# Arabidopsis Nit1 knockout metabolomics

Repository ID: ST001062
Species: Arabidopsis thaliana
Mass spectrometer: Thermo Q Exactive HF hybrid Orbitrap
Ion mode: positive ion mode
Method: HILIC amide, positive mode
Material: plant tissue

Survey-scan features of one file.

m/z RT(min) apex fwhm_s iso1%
277.1035 9.34 4.9e6 2 12
277.1512 9.35 4.0e6 2 16
204.0870 9.35 2.3e6 3 -
307.1980 9.36 4.9e6 2 -
191.1394 9.36 3.1e6 2 -
262.2129 9.36 1.6e6 2 -
277.1874 9.36 1.4e6 3 -
114.1028 9.36 5.1e6 9 -
343.1239 9.36 3.2e6 3 -
304.2233 9.36 1.3e6 1 -
89.1075 9.37 1.1e7 3 -
172.3239 9.37 3.9e6 4 -
87.0795 9.37 1.4e6 5 -
70.0655 9.37 6.8e6 7 -
60.0560 9.37 1.6e6 3 -
177.9833 9.38 4.8e6 3 -
157.1084 9.38 2.8e6 8 -
87.3075 9.38 1.6e6 4 -
174.4841 9.39 6.2e6 3 -
175.7590 9.39 6.2e6 2 -
177.0823 9.39 1.3e6 4 -
174.4821 9.39 5.4e6 4 -
697.4550 9.39 5.3e6 3 32
87.3058 9.39 2.5e6 4 -
621.3198 9.39 2.1e6 2 -
73.0638 9.39 1.8e6 2 -
173.1887 9.39 1.3e6 5 -
172.3209 9.40 5.1e6 3 -
177.9861 9.40 4.6e6 2 -
175.0760 9.41 7.7e6 6 -
115.0868 9.41 2.7e6 8 -
284.0802 9.41 1.5e6 2 -
175.1433 9.42 2.7e6 5 -
85.0762 9.42 1.8e6 2 -
218.1504 9.42 1.7e6 6 -
175.0867 9.42 1.5e6 3 -
197.1014 9.43 1.5e6 9 -
191.0663 9.44 2.8e6 3 -
113.0710 9.44 1.9e6 5 -
175.1635 9.45 4.9e6 6 -
248.1971 9.45 1.5e6 3 -
609.2605 9.45 1.4e6 1 -
679.2891 9.45 1.4e6 2 -
207.0055 9.45 1.3e6 2 -
109.0286 9.46 8.1e6 3 -
221.1499 9.46 3.7e6 4 -
325.1136 9.46 2.9e6 3 -
243.0269 9.46 2.8e6 3 -
145.0497 9.46 2.2e6 9 -
85.0285 9.46 2.2e6 3 -
97.0286 9.46 2.1e6 3 -
343.1238 9.46 1.9e6 3 -
163.0603 9.46 1.3e6 2 -
307.1615 9.46 1.3e6 10 -
72.0809 9.47 8.0e6 5 -
127.0392 9.47 2.1e6 3 -
112.0871 9.48 2.3e6 21 -
355.1552 9.49 6.7e6 3 17
351.2133 9.49 5.1e6 5 16
275.0529 9.49 2.1e6 3 -
244.0933 9.49 2.1e6 3 -
148.1101 9.49 2.0e6 2 -
189.1351 9.49 1.9e6 11 -
246.1816 9.49 1.6e6 7 -
651.2828 9.49 1.3e6 2 -
276.1194 9.49 7.4e6 2 8
129.1024 9.49 3.3e6 6 -
263.1718 9.49 1.3e6 7 -
284.0803 9.50 2.3e6 2 -
297.0066 9.50 2.3e6 2 -
203.1508 9.50 1.8e6 4 -
304.2235 9.51 5.7e6 2 9
786.1652 9.51 1.5e6 2 -
779.9360 9.51 1.5e6 2 -
161.1285 9.51 1.3e6 6 -
364.0657 9.52 1.5e6 3 -
780.1025 9.52 1.4e6 3 -
106.0501 9.52 1.3e6 20 -
411.2720 9.52 1.1e7 2 21
393.2349 9.53 7.4e6 2 19
70.0654 9.53 5.3e6 3 4
293.2340 9.53 2.0e6 4 -
114.1028 9.53 3.2e6 3 -
203.1029 9.54 4.9e6 4 13
84.0446 9.54 3.0e6 3 -
318.2029 9.54 2.6e6 2 10
100.0759 9.55 7.3e6 6 -
325.0014 9.55 1.7e6 4 -
84.0810 9.55 8.1e6 3 7
88.0759 9.55 5.7e6 6 -
260.0536 9.55 3.2e6 2 -
261.0375 9.57 3.3e6 5 5
278.0640 9.57 1.7e6 4 -
318.1301 9.58 9.9e6 3 11
273.1197 9.58 3.9e6 4 9
98.9844 9.58 2.6e6 4 -
264.1084 9.58 1.6e6 5 -
264.1923 9.58 1.7e6 2 -
74.0966 9.58 1.6e6 15 -
187.0005 9.59 3.4e6 8 -
204.1347 9.59 3.1e6 2 -
115.0868 9.60 9.8e6 2 -
304.1508 9.60 5.8e6 3 12
130.0501 9.60 5.0e6 3 -
237.0161 9.60 1.5e6 4 -
247.1405 9.60 1.4e6 3 -
138.0895 9.60 1.4e6 4 -
221.0771 9.60 1.3e6 4 -
262.1038 9.61 3.7e6 4 -
219.0056 9.61 1.3e6 4 -
424.1026 9.62 4.8e6 3 13
73.2939 9.62 2.5e6 4 -
119.0817 9.62 2.1e6 3 -
73.2952 9.62 1.6e6 4 -
435.1372 9.62 1.4e6 2 -
72.0809 9.62 4.5e6 2 -
350.2291 9.62 4.2e6 7 17
378.1158 9.63 1.3e6 3 -
304.1872 9.65 9.6e6 2 14
72.0810 9.65 4.7e6 3 -
411.2721 9.66 1.2e7 3 20
100.0759 9.66 7.0e6 5 -
343.1241 9.66 3.5e6 2 -
146.1654 9.67 5.5e6 6 9
97.0762 9.67 1.4e6 5 -
538.1282 9.67 1.4e6 2 14
286.1402 9.67 2.0e6 3 14
351.2133 9.67 1.6e6 3 -
232.1658 9.67 1.4e6 4 -
70.0653 9.68 1.0e7 4 4
102.0552 9.68 9.8e6 10 -
304.2236 9.68 9.8e6 3 14
134.0944 9.68 2.1e6 4 -
293.2341 9.68 1.5e6 3 -
88.0759 9.69 6.3e6 10 -
355.1552 9.69 4.9e6 2 17
248.0882 9.69 1.9e6 2 -
218.1503 9.69 1.5e6 5 -
246.1565 9.69 1.5e6 3 -
437.2247 9.69 1.5e6 2 -
123.0555 9.71 7.3e6 2 7
221.1500 9.71 6.6e6 3 8
249.1449 9.71 1.6e6 3 -
98.9843 9.71 7.7e6 2 -
332.5623 9.71 6.8e6 3 20
146.0813 9.71 2.0e6 26 6
308.1093 9.71 2.0e6 6 30
98.0602 9.71 1.9e6 48 -
471.1828 9.71 1.8e6 3 21
243.0269 9.72 1.2e7 4 9
100.0759 9.72 6.7e6 4 -
318.1302 9.72 5.9e6 5 13
207.0057 9.72 4.8e6 4 7
393.2351 9.72 4.8e6 2 22
290.0989 9.72 1.8e6 4 15
258.1454 9.72 1.5e6 2 -
109.0286 9.72 1.5e6 4 -
120.0657 9.72 1.3e6 23 -
502.1169 9.73 6.7e6 2 15
123.0555 9.73 6.0e6 5 -
332.1458 9.73 4.5e6 2 10
521.0676 9.73 3.8e6 3 16
84.0446 9.73 3.3e6 13 8
235.1293 9.73 1.9e6 3 -
98.9844 9.73 7.2e6 3 -
200.0322 9.73 2.3e6 3 -
248.1245 9.74 4.2e6 2 13
74.0602 9.74 2.4e6 39 -
298.0974 9.74 2.4e6 3 14
132.0480 9.74 2.1e6 33 -
293.1171 9.75 7.1e6 2 12
251.1606 9.75 6.9e6 4 11
88.0759 9.75 6.5e6 16 -
309.1297 9.75 3.1e6 15 14
305.1349 9.75 3.0e6 4 9
231.0981 9.75 2.3e6 2 -
344.1460 9.75 1.9e6 2 -
273.1435 9.75 1.6e6 3 23
258.1104 9.75 1.3e6 18 -
100.0759 9.76 7.0e6 5 -
304.1511 9.76 5.2e6 5 11
205.1186 9.76 1.9e6 2 -
302.1176 9.76 1.3e6 3 -
285.1198 9.77 3.4e6 2 10
276.1560 9.77 1.7e6 6 -
279.1555 9.77 1.5e6 2 -
119.0818 9.78 2.5e6 3 -
359.0856 9.79 2.3e6 3 12
428.1406 9.79 1.7e6 2 12
295.1140 9.79 1.7e6 14 18
515.1122 9.79 1.4e6 2 -
601.2097 9.79 1.4e6 2 37
458.1513 9.79 1.3e6 2 19
301.6544 9.80 3.1e6 2 23
235.0929 9.80 1.7e6 14 -
332.5623 9.80 1.6e6 5 30
251.1669 9.80 1.3e6 3 28
133.0279 9.80 5.9e6 6 -
248.0221 9.80 1.3e6 7 -
138.0895 9.81 1.6e6 3 -
